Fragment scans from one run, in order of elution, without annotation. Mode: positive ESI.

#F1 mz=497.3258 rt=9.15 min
peak 253.189 116
peak 265.182 99
peak 283.274 99
peak 379.312 162
peak 409.285 188
peak 410.255 1000
peak 421.388 142
peak 423.364 244
peak 437.427 447
peak 439.277 340
peak 461.256 152
peak 465.311 293
peak 479.311 949
peak 480.279 361

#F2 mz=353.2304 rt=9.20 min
peak 123.043 49
peak 171.098 168
peak 195.098 41
peak 237.160 60
peak 265.161 64
peak 269.135 47
peak 279.232 71
peak 293.245 149
peak 295.261 95
peak 307.231 234
peak 317.371 149
peak 321.225 213
peak 335.270 1000
peak 336.175 68

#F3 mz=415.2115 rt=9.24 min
peak 91.118 27
peak 119.096 1000
peak 127.022 71
peak 133.049 53
peak 247.203 33
peak 277.170 71
peak 279.130 41
peak 295.149 368
peak 299.125 79
peak 355.307 35
peak 383.309 29
peak 396.378 31
peak 397.359 139
peak 398.357 34

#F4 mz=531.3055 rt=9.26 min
peak 376.281 638
peak 387.350 300
peak 391.409 387
peak 399.357 223
peak 415.334 198
peak 418.446 283
peak 443.347 218
peak 446.383 203
peak 455.362 233
peak 471.399 795
peak 473.403 457
peak 499.289 298
peak 513.398 1000
peak 514.274 537

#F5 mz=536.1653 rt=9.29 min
peak 147.066 31
peak 149.045 521
peak 167.055 153
peak 221.084 99
peak 223.063 107
peak 225.043 36
peak 239.095 65
peak 281.051 571
peak 299.062 1000
peak 326.965 52
peak 341.018 74
peak 344.976 222
peak 359.028 152
peak 415.036 420

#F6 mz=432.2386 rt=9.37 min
peak 267.113 41
peak 319.080 43
peak 320.986 263
peak 321.945 62
peak 322.961 219
peak 330.331 43
peak 344.060 60
peak 369.354 55
peak 372.259 59
peak 387.237 1000
peak 397.348 69
peak 400.398 57
peak 414.320 367
peak 415.290 637

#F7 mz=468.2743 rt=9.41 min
peak 292.323 96
peak 383.358 96
peak 394.239 117
peak 408.270 252
peak 410.404 401
peak 422.368 119
peak 423.364 87
peak 432.347 155
peak 433.431 213
peak 436.404 196
peak 449.487 313
peak 450.381 1000
peak 451.316 642
peak 459.461 97

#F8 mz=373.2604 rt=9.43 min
peak 255.081 28
peak 271.151 35
peak 313.280 51
peak 315.320 23
peak 317.156 1000
peak 327.279 41
peak 341.290 44
peak 355.288 399
peak 356.182 235
peak 357.056 78

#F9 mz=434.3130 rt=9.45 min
peak 98.984 58
peak 115.075 549
peak 123.117 52
peak 129.091 413
peak 197.088 32
peak 208.975 33
peak 249.159 165
peak 260.792 29
peak 334.725 79
peak 350.243 561
peak 352.352 32
peak 376.259 1000
peak 416.290 710
peak 434.312 383

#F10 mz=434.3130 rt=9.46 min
peak 322.113 24
peak 324.024 23
peak 347.999 28
peak 350.299 32
peak 357.197 55
peak 376.280 360
peak 388.206 28
peak 389.275 31
peak 390.316 21
peak 402.279 24
peak 415.382 30
peak 416.310 1000
peak 417.257 724
peak 418.238 24

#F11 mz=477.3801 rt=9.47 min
peak 102.102 1000
peak 209.098 207
peak 364.335 157
peak 365.323 52
peak 376.328 225
peak 390.330 450
peak 417.284 58
peak 419.416 59
peak 433.401 39
peak 441.387 36
peak 445.368 67
peak 458.388 41
peak 459.386 303
peak 460.306 326

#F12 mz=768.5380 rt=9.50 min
peak 585.487 128
peak 683.485 290
peak 705.526 120
peak 708.481 127
peak 709.455 127
peak 710.587 221
peak 715.753 134
peak 724.654 372
peak 728.466 164
peak 732.469 117
peak 733.588 189
peak 735.364 107
peak 750.520 1000
peak 751.614 339

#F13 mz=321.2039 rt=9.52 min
peak 245.203 1000
peak 289.226 38
peak 291.228 107
peak 303.256 106

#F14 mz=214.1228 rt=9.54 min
peak 139.109 68
peak 141.012 54
peak 155.094 84
peak 158.062 1000
peak 161.128 69
peak 167.171 51
peak 168.201 62
peak 172.050 130
peak 178.093 90
peak 179.206 124
peak 184.222 53
peak 195.213 86
peak 196.206 721
peak 197.180 349

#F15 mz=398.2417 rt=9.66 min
peak 324.274 88
peak 326.195 60
peak 335.319 132
peak 338.296 280
peak 339.197 62
peak 352.281 90
peak 353.231 336
peak 362.311 71
peak 363.221 253
peak 366.254 408
peak 367.164 69
peak 379.330 102
peak 380.281 1000
peak 381.296 782

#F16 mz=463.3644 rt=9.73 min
peak 96.972 21
peak 149.868 21
peak 275.008 103
peak 351.038 97
peak 354.138 23
peak 376.259 1000
peak 407.101 350
peak 463.369 52

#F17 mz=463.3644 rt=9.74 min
peak 376.277 1000
peak 377.172 31
peak 403.315 34
peak 405.302 42
peak 407.115 561
peak 431.316 31
peak 445.262 140
peak 446.194 139

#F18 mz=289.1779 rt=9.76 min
peak 135.022 59
peak 149.021 175
peak 167.073 89
peak 215.167 66
peak 229.154 125
peak 231.184 104
peak 233.127 82
peak 243.203 175
peak 247.100 75
peak 253.238 61
peak 259.143 574
peak 261.127 181
peak 271.099 1000
peak 272.100 123

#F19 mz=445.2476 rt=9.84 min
peak 230.226 42
peak 313.276 32
peak 329.230 28
peak 341.207 44
peak 371.288 32
peak 385.310 30
peak 399.343 29
peak 409.435 36
peak 410.268 23
peak 413.325 67
peak 427.325 212
peak 428.293 94
peak 429.133 1000
peak 430.060 26

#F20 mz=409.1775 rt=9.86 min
peak 140.028 136
peak 306.201 141
peak 307.157 127
peak 308.187 112
peak 327.164 133
peak 335.284 93
peak 336.181 94
peak 349.277 196
peak 351.316 116
peak 373.231 105
peak 377.355 155
peak 390.322 314
peak 391.297 1000
peak 392.305 390

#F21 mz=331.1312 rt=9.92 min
peak 83.013 54
peak 175.043 549
peak 181.077 45
peak 196.226 58
peak 209.124 70
peak 227.055 81
peak 231.079 324
peak 253.069 52
peak 271.224 47
peak 273.318 56
peak 275.104 1000
peak 295.343 59
peak 313.200 343
peak 314.335 52

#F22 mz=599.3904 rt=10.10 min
peak 159.058 30
peak 166.126 33
peak 184.117 491
peak 202.133 33
peak 216.080 507
peak 242.197 30
peak 298.193 1000
peak 302.167 250
peak 367.338 28
peak 385.285 243
peak 459.278 90
peak 467.383 343
peak 499.331 785
peak 581.510 27

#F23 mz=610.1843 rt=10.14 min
peak 149.045 162
peak 167.055 49
peak 221.084 257
peak 225.042 25
peak 239.094 168
peak 266.999 40
peak 281.051 130
peak 285.009 274
peak 299.061 213
peak 344.975 50
peak 355.069 1000
peak 400.984 113
peak 415.036 97
peak 418.995 73

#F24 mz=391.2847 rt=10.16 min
peak 137.096 53
peak 140.143 44
peak 161.036 175
peak 179.046 51
peak 222.123 112
peak 289.178 1000
peak 290.158 81
peak 292.202 173
peak 293.206 51
peak 306.181 659
peak 307.186 765
peak 335.044 211
peak 372.262 67
peak 373.233 181

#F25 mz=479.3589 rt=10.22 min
peak 102.128 211
peak 103.131 106
peak 161.036 113
peak 163.052 343
peak 165.067 46
peak 179.047 297
peak 193.062 579
peak 245.093 49
peak 308.197 235
peak 367.070 85
peak 374.243 134
peak 392.254 393
peak 423.133 1000
peak 447.170 71

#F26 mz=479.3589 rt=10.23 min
peak 367.175 22
peak 392.324 1000
peak 393.023 52
peak 423.207 547
peak 447.262 104
peak 461.403 45

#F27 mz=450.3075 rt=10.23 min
peak 123.081 21
peak 308.196 553
peak 374.243 353
peak 376.260 39
peak 377.262 207
peak 392.254 1000

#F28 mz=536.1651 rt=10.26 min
peak 147.065 31
peak 149.045 489
peak 167.055 148
peak 221.084 102
peak 223.063 98
peak 225.042 37
peak 239.094 66
peak 281.051 596
peak 299.061 1000
peak 326.965 48
peak 341.017 78
peak 344.976 207
peak 359.028 158
peak 415.036 453

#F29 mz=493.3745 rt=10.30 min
peak 102.114 679
peak 118.086 61
peak 261.252 38
peak 380.313 326
peak 381.341 242
peak 392.338 1000
peak 406.414 40
peak 417.338 43
peak 433.364 62
peak 434.441 33
peak 435.392 115
peak 461.327 45
peak 475.403 229
peak 476.419 160

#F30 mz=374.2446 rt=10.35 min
peak 374.099 6
peak 374.121 6
peak 374.142 6
peak 374.163 6
peak 374.244 1000
peak 374.319 6
peak 374.340 7
peak 374.360 6
peak 374.382 6
peak 374.405 6

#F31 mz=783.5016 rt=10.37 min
peak 374.339 122
peak 392.274 1000
peak 397.264 169
peak 599.621 52
peak 685.654 78
peak 698.449 66
peak 713.338 46
peak 724.746 55
peak 725.649 94
peak 741.776 53
peak 748.555 67
peak 751.493 127
peak 765.551 318
peak 766.533 112

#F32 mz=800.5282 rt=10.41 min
peak 223.971 189
peak 407.270 231
peak 409.360 208
peak 484.454 195
peak 615.670 724
peak 713.599 668
peak 738.538 211
peak 740.612 286
peak 742.400 170
peak 753.577 180
peak 765.261 193
peak 768.697 461
peak 782.595 633
peak 800.520 1000

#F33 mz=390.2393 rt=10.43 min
peak 223.075 40
peak 288.189 28
peak 289.173 55
peak 306.186 1000
peak 307.144 170
peak 332.155 21
peak 333.164 71
peak 334.155 66
peak 362.257 58
peak 372.245 116

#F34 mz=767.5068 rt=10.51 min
peak 374.307 85
peak 376.314 132
peak 381.293 137
peak 392.259 1000
peak 409.250 74
peak 595.568 43
peak 655.551 47
peak 669.482 139
peak 707.765 101
peak 708.570 47
peak 709.662 91
peak 724.263 56
peak 749.452 307
peak 750.263 122

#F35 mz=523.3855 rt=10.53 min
peak 132.109 1000
peak 391.413 50
peak 392.402 74
peak 435.434 42
peak 436.365 70
peak 463.346 72
peak 465.339 98
peak 477.465 48
peak 479.257 56
peak 487.408 67
peak 491.328 111
peak 505.286 572
peak 506.323 79
peak 515.093 45

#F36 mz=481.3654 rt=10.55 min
peak 106.885 327
peak 119.049 905
peak 181.971 233
peak 201.771 284
peak 237.113 498
peak 249.230 321
peak 345.163 774
peak 347.256 318
peak 366.352 260
peak 386.974 288
peak 402.025 283
peak 411.976 289
peak 425.139 367
peak 481.366 1000

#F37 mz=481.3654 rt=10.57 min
peak 209.169 21
peak 249.259 31
peak 345.360 28
peak 392.290 209
peak 393.263 1000
peak 394.251 811
peak 407.364 27
peak 421.361 37
peak 423.310 38
peak 425.245 28
peak 435.276 21
peak 449.321 28
peak 462.497 27
peak 463.351 88

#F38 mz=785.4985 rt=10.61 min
peak 208.014 189
peak 392.309 368
peak 393.379 812
peak 394.406 605
peak 578.585 206
peak 600.510 383
peak 636.538 285
peak 687.723 325
peak 698.654 250
peak 727.878 187
peak 741.678 237
peak 767.873 776
peak 768.634 764
peak 777.046 1000

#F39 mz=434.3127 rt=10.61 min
peak 98.984 170
peak 102.127 101
peak 133.086 82
peak 147.092 67
peak 165.102 238
peak 166.105 108
peak 199.169 172
peak 308.197 210
peak 332.131 134
peak 333.135 323
peak 350.243 188
peak 376.259 1000
peak 389.199 329
peak 416.285 74

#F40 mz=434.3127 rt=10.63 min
peak 165.144 123
peak 323.093 256
peak 332.192 90
peak 350.315 110
peak 374.335 142
peak 375.287 88
peak 376.332 513
peak 388.376 107
peak 389.256 1000
peak 392.345 350
peak 399.368 84
peak 416.286 655
peak 417.321 432
peak 425.929 326

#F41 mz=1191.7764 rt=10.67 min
peak 507.473 242
peak 792.420 119
peak 805.667 138
peak 835.541 123
peak 857.462 167
peak 887.240 144
peak 906.495 139
peak 958.515 238
peak 1005.730 117
peak 1047.162 200
peak 1104.886 1000
peak 1105.648 276
peak 1133.737 349
peak 1148.907 650

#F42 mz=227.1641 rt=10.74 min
peak 95.092 60
peak 109.135 109
peak 123.055 112
peak 127.074 98
peak 139.046 98
peak 141.084 148
peak 153.046 120
peak 155.187 59
peak 163.154 183
peak 165.156 255
peak 169.067 95
peak 181.146 111
peak 191.179 252
peak 209.167 1000

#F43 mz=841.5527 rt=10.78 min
peak 450.195 54
peak 527.380 43
peak 571.468 45
peak 655.849 114
peak 656.758 1000
peak 767.578 43
peak 780.834 44
peak 781.501 69
peak 792.408 70
peak 805.536 124
peak 806.631 131
peak 809.599 45
peak 823.575 174
peak 824.685 397

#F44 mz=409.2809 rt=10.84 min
peak 179.120 33
peak 273.039 34
peak 279.222 32
peak 309.302 37
peak 321.310 52
peak 336.322 73
peak 349.229 115
peak 351.339 93
peak 363.397 82
peak 373.405 38
peak 374.335 52
peak 377.446 37
peak 391.323 611
peak 392.315 1000

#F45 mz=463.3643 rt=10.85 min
peak 102.128 131
peak 106.881 28
peak 119.948 28
peak 125.096 34
peak 149.059 50
peak 262.127 24
peak 276.766 27
peak 290.984 23
peak 376.259 1000
peak 401.341 38
peak 406.129 33
peak 407.082 38
peak 407.131 99
peak 421.870 26

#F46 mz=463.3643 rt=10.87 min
peak 351.271 34
peak 375.435 65
peak 376.341 1000
peak 387.366 51
peak 399.322 30
peak 403.359 77
peak 405.316 117
peak 407.290 178
peak 417.360 47
peak 427.362 73
peak 431.385 52
peak 444.738 91
peak 445.479 471
peak 446.232 545

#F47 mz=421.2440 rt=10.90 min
peak 319.222 1000
peak 320.199 36
peak 337.195 167
peak 375.333 79
peak 376.324 840
peak 377.220 23
peak 403.323 77
peak 404.344 28

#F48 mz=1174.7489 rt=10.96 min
peak 471.094 598
peak 854.474 654
peak 880.763 587
peak 881.779 676
peak 886.620 810
peak 890.474 390
peak 898.615 463
peak 1016.726 769
peak 1042.835 691
peak 1088.114 751
peak 1127.885 1000
peak 1142.831 644
peak 1143.459 573
peak 1156.239 828

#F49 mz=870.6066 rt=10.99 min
peak 667.670 218
peak 685.702 878
peak 715.674 212
peak 798.236 286
peak 803.584 1000
peak 805.807 798
peak 808.334 201
peak 810.375 203
peak 824.290 213
peak 838.509 416
peak 839.618 407
peak 852.559 596
peak 853.707 866
peak 861.776 385

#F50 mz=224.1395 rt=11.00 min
peak 123.123 174
peak 141.119 74
peak 147.188 100
peak 148.131 97
peak 165.150 112
peak 166.168 92
peak 177.173 83
peak 178.208 83
peak 182.197 88
peak 188.160 84
peak 205.220 328
peak 206.242 621
peak 207.117 1000
peak 208.036 725

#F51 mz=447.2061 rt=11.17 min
peak 165.031 81
peak 241.062 32
peak 297.125 61
peak 335.081 12
peak 353.187 444
peak 391.143 229
peak 447.205 1000

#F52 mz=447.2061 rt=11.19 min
peak 297.149 28
peak 335.270 31
peak 353.252 622
peak 387.410 21
peak 389.340 23
peak 391.193 1000
peak 428.404 24
peak 429.360 150
peak 430.316 39
peak 431.163 185

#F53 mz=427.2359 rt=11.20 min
peak 101.060 62
peak 111.044 116
peak 123.041 57
peak 129.054 112
peak 140.107 1000
peak 149.059 56
peak 183.063 40
peak 185.117 106
peak 193.049 46
peak 203.127 69
peak 255.120 42
peak 341.064 72
peak 359.076 52
peak 427.230 132

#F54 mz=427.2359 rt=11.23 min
peak 129.112 133
peak 140.060 262
peak 185.118 234
peak 269.237 970
peak 287.318 236
peak 297.192 213
peak 315.213 429
peak 341.192 123
peak 353.263 112
peak 367.263 235
peak 369.293 115
peak 395.292 149
peak 409.338 683
peak 410.377 1000

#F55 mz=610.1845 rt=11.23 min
peak 149.045 156
peak 167.055 49
peak 221.084 235
peak 225.043 27
peak 239.094 163
peak 266.999 30
peak 281.051 131
peak 285.009 271
peak 299.061 214
peak 344.976 53
peak 355.069 1000
peak 400.984 106
peak 415.036 102
peak 418.995 76

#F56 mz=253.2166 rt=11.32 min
peak 123.144 28
peak 151.164 34
peak 165.137 27
peak 177.057 28
peak 179.122 46
peak 193.158 54
peak 195.065 50
peak 197.056 75
peak 207.135 173
peak 217.178 253
peak 221.151 77
peak 225.191 33
peak 235.147 1000
peak 236.078 38

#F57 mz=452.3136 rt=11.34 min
peak 340.275 92
peak 351.285 60
peak 364.409 58
peak 376.343 68
peak 392.398 515
peak 393.330 1000
peak 394.356 423
peak 396.340 64
peak 406.438 92
peak 411.261 85
peak 420.375 60
peak 421.393 59
peak 434.330 755
peak 435.407 647

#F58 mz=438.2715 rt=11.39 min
peak 298.205 60
peak 338.229 231
peak 392.350 34
peak 393.295 249
peak 421.212 1000

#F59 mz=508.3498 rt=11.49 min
peak 223.102 146
peak 421.348 44
peak 450.412 43
peak 476.309 25
peak 490.433 152
peak 491.358 1000
peak 492.275 22

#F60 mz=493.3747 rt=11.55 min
peak 102.068 647
peak 373.146 80
peak 380.358 97
peak 381.334 111
peak 392.294 1000
peak 417.396 312
peak 433.250 198
peak 435.302 330
peak 448.326 210
peak 457.293 75
peak 458.349 83
peak 461.253 138
peak 475.347 705
peak 476.303 299

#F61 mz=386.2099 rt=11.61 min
peak 233.237 53
peak 244.299 43
peak 250.185 66
peak 258.255 46
peak 323.323 37
peak 326.252 90
peak 328.344 76
peak 335.850 102
peak 340.255 42
peak 341.238 51
peak 351.403 92
peak 354.281 42
peak 368.347 417
peak 369.238 1000

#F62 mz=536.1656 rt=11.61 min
peak 149.045 503
peak 167.055 151
peak 221.084 105
peak 223.063 98
peak 225.043 37
peak 239.095 65
peak 281.051 593
peak 299.062 1000
peak 326.965 47
peak 341.017 81
peak 344.976 214
peak 359.028 165
peak 415.036 455
peak 503.106 31

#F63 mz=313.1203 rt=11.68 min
peak 83.096 118
peak 138.038 127
peak 149.081 109
peak 175.129 112
peak 183.110 234
peak 253.236 153
peak 255.140 98
peak 257.061 739
peak 267.296 220
peak 271.126 175
peak 277.225 230
peak 285.234 358
peak 294.281 103
peak 295.226 1000

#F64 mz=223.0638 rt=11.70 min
peak 123.154 36
peak 135.140 32
peak 139.087 31
peak 147.128 47
peak 153.037 57
peak 165.103 66
peak 167.127 51
peak 177.143 111
peak 181.167 34
peak 187.139 46
peak 195.140 48
peak 205.174 464
peak 207.043 1000
peak 209.066 59

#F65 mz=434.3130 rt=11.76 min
peak 102.096 282
peak 210.920 115
peak 320.975 180
peak 322.095 270
peak 322.906 489
peak 324.926 146
peak 332.282 143
peak 350.313 193
peak 364.177 158
peak 374.268 167
peak 376.277 452
peak 415.304 109
peak 416.318 1000
peak 417.295 503

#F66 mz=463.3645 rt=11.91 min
peak 351.378 195
peak 375.407 61
peak 376.311 896
peak 389.355 46
peak 390.367 64
peak 403.408 158
peak 405.329 165
peak 407.250 117
peak 419.334 45
peak 427.459 82
peak 431.366 100
peak 445.358 624
peak 446.226 1000
peak 454.851 309

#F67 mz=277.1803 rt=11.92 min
peak 93.070 47
peak 95.086 128
peak 109.101 129
peak 137.096 258
peak 149.060 483
peak 149.096 58
peak 155.106 857
peak 165.054 72
peak 175.112 49
peak 189.127 46
peak 219.138 71
peak 221.117 476
peak 259.169 145
peak 277.177 1000

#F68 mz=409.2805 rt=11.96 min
peak 283.175 66
peak 287.192 64
peak 309.230 51
peak 321.275 82
peak 335.317 76
peak 349.311 188
peak 351.222 139
peak 363.286 145
peak 365.400 55
peak 367.291 71
peak 373.311 153
peak 377.291 211
peak 391.332 1000
peak 392.428 161

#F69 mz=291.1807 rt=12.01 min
peak 135.145 32
peak 149.089 44
peak 169.141 78
peak 179.069 224
peak 193.051 54
peak 221.151 283
peak 235.079 1000
peak 235.853 52
peak 245.216 70
peak 249.219 87
peak 255.299 45
peak 263.257 72
peak 273.259 453
peak 274.192 54

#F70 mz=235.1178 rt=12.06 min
peak 118.107 50
peak 135.067 98
peak 137.131 49
peak 149.086 57
peak 151.035 131
peak 161.159 58
peak 165.066 163
peak 175.183 86
peak 177.116 71
peak 179.099 170
peak 189.152 95
peak 193.130 72
peak 207.171 72
peak 217.189 1000

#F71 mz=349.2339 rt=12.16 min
peak 123.094 74
peak 149.069 167
peak 199.201 229
peak 221.217 58
peak 233.181 72
peak 265.197 62
peak 291.240 101
peak 303.330 59
peak 307.255 78
peak 313.333 136
peak 317.295 101
peak 321.382 60
peak 331.301 1000
peak 332.304 84

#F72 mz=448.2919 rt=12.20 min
peak 346.305 41
peak 385.239 27
peak 388.401 32
peak 390.319 1000
peak 391.249 33
peak 392.347 31
peak 393.222 93
peak 404.389 38
peak 413.324 48
peak 416.413 26
peak 430.347 271
peak 431.380 115
peak 432.187 110
peak 433.442 39

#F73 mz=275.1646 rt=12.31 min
peak 149.146 73
peak 153.122 148
peak 191.211 139
peak 201.162 106
peak 203.169 76
peak 205.226 164
peak 215.179 156
peak 217.198 147
peak 219.132 256
peak 229.270 322
peak 233.175 390
peak 247.196 179
peak 257.198 1000
peak 258.232 88

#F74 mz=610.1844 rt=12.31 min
peak 105.070 46
peak 149.045 161
peak 167.055 46
peak 221.084 243
peak 239.094 163
peak 266.998 30
peak 281.051 120
peak 285.009 272
peak 299.061 215
peak 344.976 44
peak 355.069 1000
peak 400.984 103
peak 415.036 99
peak 418.995 78

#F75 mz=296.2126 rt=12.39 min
peak 196.162 24
peak 222.187 113
peak 223.067 244
peak 226.077 23
peak 236.249 25
peak 239.269 25
peak 240.163 36
peak 254.189 32
peak 260.265 35
peak 261.245 35
peak 264.182 24
peak 277.264 24
peak 278.213 400
peak 279.164 1000

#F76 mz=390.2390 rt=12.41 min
peak 223.124 31
peak 306.236 1000
peak 307.165 184
peak 362.276 54
peak 372.300 21

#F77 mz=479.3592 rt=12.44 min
peak 323.342 31
peak 324.276 25
peak 365.360 35
peak 366.351 97
peak 367.341 58
peak 391.367 38
peak 392.259 1000
peak 393.040 24
peak 419.314 117
peak 421.231 91
peak 423.263 25
peak 447.360 40
peak 461.244 212
peak 462.213 66

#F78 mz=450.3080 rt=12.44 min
peak 123.117 57
peak 138.049 57
peak 140.107 97
peak 265.154 107
peak 306.182 182
peak 308.196 467
peak 324.191 59
peak 348.228 780
peak 366.238 1000
peak 374.244 248
peak 377.261 96
peak 390.232 62
peak 392.253 692
peak 432.282 326

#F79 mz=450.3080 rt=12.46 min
peak 348.304 247
peak 366.320 81
peak 377.354 73
peak 387.192 79
peak 390.287 123
peak 391.358 61
peak 392.297 901
peak 393.029 61
peak 394.224 90
peak 409.388 76
peak 414.421 72
peak 432.373 1000
peak 433.346 212
peak 441.862 55

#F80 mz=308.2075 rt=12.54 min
peak 140.177 99
peak 150.142 59
peak 207.109 901
peak 224.158 474
peak 225.174 87
peak 252.309 116
peak 266.207 64
peak 270.875 236
peak 272.023 134
peak 276.207 141
peak 280.313 157
peak 290.231 1000
peak 291.206 279
peak 300.140 71

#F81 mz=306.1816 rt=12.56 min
peak 139.111 72
peak 192.223 98
peak 194.171 61
peak 207.214 75
peak 222.110 580
peak 223.118 1000
peak 246.272 66
peak 250.242 92
peak 270.283 61
peak 274.301 74
peak 278.306 90
peak 287.340 75
peak 288.316 805
peak 289.259 248

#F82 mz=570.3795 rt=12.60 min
peak 227.180 144
peak 356.298 219
peak 385.318 170
peak 439.244 143
peak 476.324 149
peak 507.510 159
peak 510.460 257
peak 511.468 176
peak 512.457 264
peak 535.441 387
peak 538.345 163
peak 552.393 1000
peak 553.395 901
peak 562.061 192

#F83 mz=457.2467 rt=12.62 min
peak 325.336 198
peak 355.417 247
peak 372.308 172
peak 373.327 138
peak 383.424 205
peak 397.270 667
peak 399.383 270
peak 401.305 156
peak 410.501 157
peak 411.402 177
peak 425.316 310
peak 439.326 1000
peak 440.324 415
peak 448.246 256

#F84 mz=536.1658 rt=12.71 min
peak 149.045 475
peak 167.055 155
peak 221.084 104
peak 223.063 101
peak 225.043 31
peak 239.094 58
peak 281.051 581
peak 299.061 1000
peak 326.965 46
peak 341.017 83
peak 344.976 205
peak 355.069 27
peak 359.028 157
peak 415.036 438

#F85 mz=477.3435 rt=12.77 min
peak 102.093 73
peak 365.336 49
peak 376.376 35
peak 390.266 1000
peak 391.127 41
peak 401.329 28
peak 417.212 58
peak 419.367 62
peak 441.270 45
peak 445.266 45
peak 458.453 28
peak 459.367 233
peak 460.287 167
peak 468.846 94

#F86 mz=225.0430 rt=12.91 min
peak 109.065 96
peak 123.117 326
peak 127.111 111
peak 137.102 161
peak 151.163 169
peak 155.158 65
peak 165.144 97
peak 169.034 89
peak 179.151 511
peak 189.180 115
peak 197.177 71
peak 207.154 1000
peak 208.238 97
peak 209.020 483

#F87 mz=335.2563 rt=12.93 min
peak 123.146 36
peak 195.217 43
peak 219.259 67
peak 247.223 38
peak 261.236 87
peak 265.219 363
peak 275.280 59
peak 277.336 64
peak 279.238 43
peak 289.305 43
peak 303.291 611
peak 307.354 37
peak 317.301 1000
peak 318.300 63

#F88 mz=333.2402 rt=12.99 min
peak 149.103 73
peak 151.191 32
peak 233.203 1000
peak 245.199 33
peak 255.140 86
peak 259.278 31
peak 273.253 75
peak 275.243 47
peak 277.264 30
peak 287.279 84
peak 297.366 61
peak 303.265 102
peak 315.242 795
peak 316.179 44

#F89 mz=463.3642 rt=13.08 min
peak 350.373 67
peak 376.373 1000
peak 390.411 152
peak 401.304 41
peak 403.438 103
peak 405.369 96
peak 407.382 44
peak 417.446 68
peak 418.436 211
peak 427.480 77
peak 431.329 62
peak 445.351 755
peak 446.225 553
peak 455.083 178

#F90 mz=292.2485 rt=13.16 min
peak 111.129 79
peak 113.085 313
peak 131.073 949
peak 150.160 76
peak 152.157 87
peak 169.145 405
peak 218.231 69
peak 233.295 78
peak 236.235 180
peak 246.263 72
peak 250.283 130
peak 260.198 83
peak 274.226 1000
peak 275.208 405

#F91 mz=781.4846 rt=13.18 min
peak 390.335 170
peak 651.421 232
peak 668.510 271
peak 679.527 195
peak 683.761 240
peak 721.481 333
peak 723.621 240
peak 740.208 184
peak 745.544 198
peak 749.406 542
peak 763.499 1000
peak 764.339 632
peak 769.867 193
peak 772.754 247

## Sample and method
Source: Homo sapiens
Instrument: LTQ Orbitrap Velos
Run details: time: 36 h; method: lipidomics LC-MS/MS, HSST3 column, positive mode; material: primary lung fibroblasts; treatment: mock infection (control)
Title: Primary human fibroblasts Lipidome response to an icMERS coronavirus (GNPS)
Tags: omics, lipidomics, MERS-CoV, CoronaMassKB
